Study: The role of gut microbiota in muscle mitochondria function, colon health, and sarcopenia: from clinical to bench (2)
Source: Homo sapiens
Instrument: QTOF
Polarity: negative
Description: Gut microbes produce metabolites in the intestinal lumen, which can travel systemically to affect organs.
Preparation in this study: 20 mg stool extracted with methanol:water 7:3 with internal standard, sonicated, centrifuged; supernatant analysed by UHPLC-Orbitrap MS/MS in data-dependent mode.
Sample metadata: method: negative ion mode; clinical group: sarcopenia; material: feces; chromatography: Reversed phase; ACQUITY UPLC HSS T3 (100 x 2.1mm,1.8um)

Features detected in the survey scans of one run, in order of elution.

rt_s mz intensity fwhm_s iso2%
589 325.232 4.6e2 3 -
589 219.978 3.1e2 4 -
589 323.234 1.3e3 3 -
589 480.307 6.4e2 4 -
590 101.002 3.3e2 6 -
590 612.893 2.7e2 3 -
590 119.947 2.7e2 3 -
590 786.838 3.1e2 3 -
591 381.260 1.1e3 3 -
591 357.217 4.1e2 2 -
591 435.232 4.0e2 2 -
591 82.954 3.1e2 8 -
591 384.235 1.0e3 3 -
592 256.845 2.6e2 4 -
593 249.963 3.5e2 6 -
593 612.892 3.0e2 3 -
594 103.977 7.3e2 94 -
595 347.279 8.4e2 4 -
595 323.235 8.7e2 4 -
595 433.294 5.6e2 4 -
595 469.257 3.4e2 3 -
595 431.231 3.0e2 3 -
596 473.198 4.4e2 2 -
596 458.250 8.8e2 4 -
596 235.820 3.1e2 3 -
596 256.845 3.0e2 3 -
597 455.276 4.4e2 4 -
598 768.861 5.0e2 229 -
598 255.790 3.6e2 5 -
599 114.990 3.3e2 11 -
600 141.016 3.5e2 11 -
600 249.962 3.5e2 10 -
601 227.201 7.0e2 15 -
602 359.279 4.8e2 2 -
602 101.925 3.2e2 10 -
603 256.845 3.2e2 8 -
605 379.246 7.6e2 3 -
606 382.220 7.8e2 4 -
606 335.216 5.9e2 2 -
606 355.200 3.1e2 3 -
606 405.296 5.5e2 3 -
606 782.224 4.5e2 2 -
607 719.229 6.9e2 3 -
608 213.186 1.1e3 3 -
610 271.227 6.3e2 3 -
610 174.967 3.1e2 7 -
610 439.245 3.8e2 8 -
612 251.201 1.4e3 3 -
612 353.227 4.6e2 3 -
612 141.016 3.4e2 4 -
613 375.274 1.3e3 4 -
613 351.230 1.3e3 4 -
613 59.015 7.2e2 4 -
613 241.217 4.5e2 4 -
614 96.960 4.0e2 4 -
616 217.854 3.6e2 14 -
616 786.838 2.7e2 7 -
617 216.853 1.1e3 45 -
618 249.963 4.1e2 6 -
620 439.246 3.8e2 7 -
622 256.844 3.5e2 4 -
623 239.201 3.4e2 3 -
623 375.274 3.3e2 2 -
624 59.015 8.3e2 4 -
624 138.890 4.1e2 6 -
624 235.820 2.7e2 3 -
625 301.217 9.8e2 4 -
625 361.295 6.0e2 3 -
625 337.250 8.3e2 3 -
627 786.838 3.4e2 21 -
628 469.256 4.5e2 9 -
628 481.297 4.0e2 24 -
628 255.791 4.0e2 15 -
630 217.854 3.1e2 10 -
631 174.967 3.7e2 15 -
633 389.245 1.2e3 4 -
633 391.243 4.3e2 2 -
633 413.289 7.5e2 3 -
633 235.820 4.3e2 12 -
634 138.890 4.3e2 9 -
634 334.222 6.0e2 5 -
635 307.203 7.1e2 4 -
635 199.850 5.1e2 55 -
635 101.925 3.6e2 18 -
636 499.915 5.7e2 144 -
636 212.910 4.7e2 51 -
636 255.791 3.8e2 5 -
637 284.267 6.7e2 11 -
637 253.793 5.3e2 7 -
637 160.938 3.0e2 8 -
637 227.201 1.4e3 3 -
642 654.305 2.8e2 7 -
644 599.365 7.9e2 15 -
644 469.910 2.9e2 3 -
645 327.231 4.1e2 2 -
648 248.901 4.3e2 5 -
648 983.989 3.9e2 85 -
648 174.967 2.9e2 5 -
649 212.910 3.1e2 5 -
649 253.216 1.2e3 4 -
650 138.890 3.1e2 4 -
651 311.168 6.7e2 20 -
652 253.794 4.1e2 6 -
652 325.183 3.0e2 6 -
657 199.850 5.3e2 29 -
657 455.351 4.6e2 3 -
657 236.816 7.6e2 17 -
657 249.963 4.5e2 30 -
658 235.820 4.3e2 24 -
659 612.893 4.1e2 119 -
659 159.920 3.9e2 4 -
660 481.297 7.4e2 10 -
660 114.990 3.5e2 11 -
662 156.944 1.0e3 5 -
662 258.864 5.9e2 16 -
662 83.931 3.7e2 4 -
663 365.245 1.1e3 3 -
663 429.194 1.1e3 2 -
663 391.260 1.0e3 3 -
663 84.938 5.7e2 8 -
663 529.117 4.9e2 2 -
663 367.242 4.3e2 2 -
663 340.866 4.1e2 2 -
663 178.843 3.3e2 2 -
663 97.931 6.5e2 10 -
663 113.926 6.2e2 33 -
663 159.919 5.4e2 9 -
663 101.925 3.5e2 3 -
663 163.913 3.3e2 3 -
664 162.913 6.6e2 33 -
665 469.912 2.4e2 3 -
670 786.838 3.5e2 11 -
671 235.820 3.3e2 3 -
672 114.990 2.9e2 2 -
674 363.941 9.2e2 153 -
674 469.911 2.8e2 4 -
675 634.888 6.2e2 120 -
676 114.989 3.2e2 20 -
677 325.183 8.0e2 22 -
678 293.178 3.4e2 8 -
684 465.303 1.1e3 26 -
685 529.866 6.5e2 148 -
685 174.967 4.3e2 41 -
685 339.199 3.8e2 14 -
689 500.912 4.6e2 194 -
692 469.912 3.0e2 9 -
693 84.938 4.0e2 3 -
693 355.157 5.9e2 2 -
693 97.931 3.5e2 10 -
694 160.938 5.0e2 5 -
694 162.914 4.1e2 9 -
694 190.944 3.2e2 9 -
696 466.305 2.7e2 4 -
698 311.168 3.1e2 3 -
699 770.861 4.2e2 251 -
699 786.837 3.5e2 32 -
700 103.977 3.7e2 5 -
701 268.953 9.3e2 150 -
701 197.962 3.2e2 8 -
702 162.913 3.8e2 5 -
702 258.863 3.7e2 5 -
702 160.938 3.6e2 6 -
703 381.172 1.3e3 3 -
703 364.938 6.7e2 166 -
703 84.938 4.3e2 9 -
703 216.854 3.1e2 3 -
704 97.931 3.8e2 6 -
706 110.984 1.0e3 126 -
708 469.911 3.0e2 5 -
709 204.970 5.5e2 119 -
710 282.251 5.2e2 12 -
711 520.908 9.1e2 146 -
711 393.276 4.3e2 2 -
712 226.978 7.8e2 80 -
715 307.263 3.8e2 2 -
717 114.990 4.1e2 28 -
717 269.248 5.6e2 6 -
717 60.988 5.1e2 163 -
717 299.906 3.1e2 4 -
718 650.865 5.6e2 157 -
718 514.891 1.0e3 212 -
719 1036.991 7.0e2 176 -
720 284.931 7.2e2 89 -
721 249.963 4.1e2 56 -
721 190.944 3.2e2 3 -
722 469.911 3.1e2 9 -
722 983.989 2.5e2 7 -
723 174.967 3.6e2 26 -
723 786.838 3.2e2 2 -
724 103.977 9.6e2 5 -
724 201.906 9.5e2 2 -
724 197.962 8.4e2 4 -
724 119.947 7.4e2 2 -
724 156.944 6.7e2 3 -
724 97.931 5.2e2 2 -
724 485.280 5.1e2 4 -
724 84.939 4.4e2 2 -
725 307.263 1.0e3 5 -
725 79.958 4.7e2 5 -
726 101.002 1.4e3 3 -
726 138.019 5.7e2 2 -
726 276.991 4.5e2 2 -
726 389.265 3.4e2 2 -
726 467.276 1.3e3 4 -
726 363.250 9.6e2 2 -
726 509.287 8.3e2 4 -
726 156.990 7.7e2 2 -
726 523.302 5.0e2 3 -
726 181.072 4.0e2 2 -
726 279.233 3.0e2 3 -
727 255.232 7.1e2 4 -
727 786.840 2.2e2 2 -
727 381.007 1.4e3 2 -
727 365.031 1.0e3 2 -
727 269.248 5.6e2 6 -
728 395.274 1.0e3 2 -
728 441.017 1.5e3 3 -
728 538.995 5.9e2 7 -
729 157.035 1.2e3 3 -
729 599.004 9.9e2 3 -
729 346.011 8.9e2 2 -
729 397.007 6.4e2 2 -
729 674.990 1.1e3 2 -
729 174.993 8.6e2 6 -
729 361.988 7.3e2 9 -
729 756.993 6.6e2 2 -
729 696.981 4.7e2 4 -
729 618.974 4.1e2 3 -
729 676.990 4.0e2 2 -
729 412.985 3.7e2 5 -
730 772.970 1.3e3 3 -
730 536.972 1.2e3 3 -
730 334.975 7.7e2 6 -
730 554.944 6.8e2 4 -
730 694.960 6.0e2 3 -
730 129.024 5.0e2 5 -
730 634.952 4.3e2 3 -
730 982.903 3.5e2 2 -
730 708.940 1.1e3 3 -
730 848.956 1.1e3 2 -
730 710.937 7.1e2 3 -
730 866.930 5.1e2 2 -
730 930.958 4.5e2 2 -
730 728.909 4.2e2 2 -
730 792.941 4.1e2 2 -
730 395.939 3.1e2 6 -
730 712.936 2.9e2 2 -
731 175.962 9.5e2 6 -
731 632.955 8.6e2 4 -
731 790.943 8.0e2 3 -
731 238.969 6.9e2 5 -
731 414.928 6.5e2 5 -
731 131.973 6.2e2 5 -
731 370.918 6.0e2 6 -
731 386.892 5.2e2 5 -
731 396.958 5.1e2 4 -
731 415.907 4.0e2 6 -
731 354.938 3.1e2 4 -
731 210.931 1.2e3 9 -
731 156.982 1.1e3 6 -
731 474.966 9.8e2 6 -
731 368.923 8.3e2 5 -
731 377.966 7.5e2 10 -
731 350.946 5.7e2 11 -
731 413.911 5.6e2 7 -
731 570.920 4.9e2 4 -
731 568.925 4.8e2 4 -
731 202.987 4.4e2 6 -
731 650.930 4.4e2 2 -
731 428.962 3.5e2 4 -
732 212.927 9.1e2 9 -
732 388.887 4.9e2 5 -
732 270.974 1.0e3 12 -
732 379.961 8.9e2 9 -
732 981.015 3.9e2 15 -
732 177.958 3.5e2 7 -
733 231.978 4.5e2 5 -
733 316.978 4.2e2 7 -
733 151.061 2.9e2 2 -
733 237.950 1.2e3 8 -
733 176.986 7.1e2 11 -
733 372.885 5.9e2 10 -
733 255.232 5.3e2 9 -
733 352.941 4.1e2 9 -
733 263.035 3.3e2 3 -
734 204.000 9.5e2 10 -
734 269.248 3.7e2 4 -
734 395.274 3.1e2 5 -
734 274.918 6.6e2 9 -
734 381.958 5.2e2 8 -
734 370.889 5.0e2 6 -
734 221.024 3.7e2 4 -
734 254.997 3.2e2 3 -
735 352.917 9.4e2 9 -
735 143.991 2.8e2 3 -
736 114.949 3.7e2 6 -
736 61.989 1.0e3 9 -
736 103.977 5.4e2 6 -
736 127.873 5.0e2 13 -
736 129.870 4.1e2 7 -
736 101.002 3.9e2 9 -
736 434.919 2.7e2 3 -
737 276.930 6.6e2 6 -
737 213.906 6.2e2 5 -
737 188.882 5.6e2 7 -
737 186.886 5.1e2 9 -
737 148.968 4.4e2 12 -
737 150.938 4.3e2 10 -
737 296.898 2.5e2 4 -
738 146.966 1.3e3 5 -
738 240.924 8.6e2 5 -
738 178.951 5.9e2 7 -
738 214.896 5.5e2 10 -
738 212.902 5.0e2 9 -
738 279.233 3.6e2 5 -
738 194.956 1.1e3 8 -
738 215.902 4.5e2 4 -
739 201.957 9.4e2 6 -
739 206.975 4.8e2 4 -
739 159.940 4.4e2 7 -
740 216.881 8.2e2 4 -
740 191.858 7.7e2 5 -
740 170.833 5.5e2 3 -
740 177.913 1.4e3 4 -
740 254.949 1.0e3 9 -
740 145.865 1.0e3 3 -
740 189.861 8.6e2 4 -
740 179.910 5.0e2 2 -
740 218.876 5.0e2 3 -
740 147.861 4.4e2 2 -
740 168.834 4.3e2 5 -
740 245.895 3.5e2 3 -
741 141.937 7.5e2 4 -
741 193.854 3.5e2 3 -
741 259.816 7.1e2 16 -
741 154.869 4.0e2 6 -
742 168.913 9.5e2 5 -
742 188.857 5.9e2 12 -
742 94.981 5.0e2 6 -
742 208.825 4.0e2 8 -
742 192.849 3.5e2 3 -
742 250.873 3.0e2 2 -
742 170.885 1.4e3 11 -
742 193.815 1.2e3 22 -
742 166.835 1.1e3 5 -
742 955.968 8.5e2 5 -
742 170.911 7.1e2 5 -
742 198.808 6.4e2 10 -
742 172.882 5.7e2 14 -
742 173.886 5.1e2 4 -
743 190.853 1.2e3 5 -
743 171.889 8.0e2 5 -
743 216.854 7.9e2 8 -
743 92.929 6.6e2 4 -
743 146.866 5.0e2 2 -
743 94.926 4.5e2 2 -
743 144.869 3.8e2 2 -
743 163.839 3.5e2 7 -
743 158.847 7.6e2 20 -
743 97.931 7.6e2 12 -
743 196.811 6.7e2 4 -
743 253.846 4.8e2 2 -
743 157.863 4.0e2 9 -
743 295.736 3.7e2 3 -
744 243.791 5.5e2 11 -
744 182.930 3.2e2 4 -
744 241.793 6.6e2 10 -
744 363.941 3.0e2 6 -
745 198.907 1.0e3 17 -
745 217.865 4.6e2 7 -
745 119.947 4.5e2 24 -
745 201.905 3.9e2 12 -
745 280.866 3.9e2 4 -
745 297.732 3.9e2 4 -
745 115.921 4.9e2 13 -
745 200.904 3.3e2 5 -
745 202.941 3.3e2 7 -
746 245.895 9.6e2 5 -
746 199.902 3.2e2 2 -
746 257.924 3.0e2 4 -
746 232.873 4.0e2 15 -
746 277.891 3.3e2 4 -
746 161.914 3.1e2 7 -
746 274.917 2.9e2 4 -
747 141.937 3.6e2 8 -
748 150.938 3.6e2 2 -
748 179.910 3.5e2 7 -
748 255.233 2.6e2 4 -
749 141.017 5.2e2 7 -
749 279.233 3.7e2 10 -
749 201.957 3.3e2 4 -
749 253.845 3.0e2 3 -
749 201.025 2.9e2 3 -
750 981.016 3.0e2 9 -
751 201.835 4.5e2 7 -
751 297.732 3.5e2 13 -
753 217.864 3.2e2 8 -
753 186.884 3.0e2 5 -
753 178.951 4.9e2 12 -
753 281.248 3.6e2 10 -
